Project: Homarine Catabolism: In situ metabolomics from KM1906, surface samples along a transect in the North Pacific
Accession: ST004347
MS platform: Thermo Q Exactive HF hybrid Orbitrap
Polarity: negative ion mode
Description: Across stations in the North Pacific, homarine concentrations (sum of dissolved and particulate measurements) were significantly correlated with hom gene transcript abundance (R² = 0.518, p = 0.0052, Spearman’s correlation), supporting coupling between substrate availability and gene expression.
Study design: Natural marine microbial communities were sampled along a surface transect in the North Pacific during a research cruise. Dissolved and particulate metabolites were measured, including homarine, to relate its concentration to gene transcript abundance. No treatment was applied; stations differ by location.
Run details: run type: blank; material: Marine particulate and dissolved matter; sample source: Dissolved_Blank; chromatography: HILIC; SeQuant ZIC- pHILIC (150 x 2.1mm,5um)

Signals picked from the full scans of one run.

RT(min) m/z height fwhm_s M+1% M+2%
2.12 93.033 4.9e5 61 - -
2.13 165.055 5.2e6 6 9 -
2.13 137.023 3.8e5 5 - -
2.16 115.075 1.9e7 6 6 -
2.16 183.102 1.6e6 6 13 -
2.18 151.092 4.0e5 7 - -
2.18 171.011 3.7e5 5 - -
2.18 151.039 3.6e5 17 - -
2.21 184.991 8.0e6 5 8 5
2.21 137.076 1.1e6 4 - -
2.21 222.056 4.9e5 7 - -
2.22 91.021 5.9e6 5 3 3
2.22 107.035 4.8e5 5 - -
2.22 74.990 4.6e5 4 - -
2.22 131.070 3.5e5 5 - -
2.24 135.044 2.1e6 4 - -
2.24 61.017 7.7e5 14 - -
2.24 136.070 7.6e5 5 - -
2.24 157.086 6.3e5 5 - -
2.24 188.035 4.9e5 6 - -
2.24 223.954 4.9e5 5 - -
2.24 221.956 4.6e5 6 - -
2.24 144.045 3.6e5 7 - -
2.25 172.040 4.6e6 4 10 -
2.25 101.060 3.0e6 5 6 -
2.25 94.029 1.3e6 3 - -
2.25 167.087 1.3e6 5 - -
2.25 237.124 1.1e6 5 11 -
2.25 143.070 8.7e5 4 - -
2.25 169.086 7.2e5 5 - -
2.25 173.081 7.0e5 4 - -
2.25 192.030 5.2e5 4 - -
2.25 241.145 3.8e5 5 - -
2.25 185.081 3.7e5 6 - -
2.25 186.055 3.2e5 3 - -
2.27 138.019 4.0e6 10 8 -
2.29 94.029 1.2e6 5 - -
2.35 194.939 3.4e5 150 - -
2.36 61.987 2.5e6 27 - -
2.41 172.957 2.5e6 148 - -
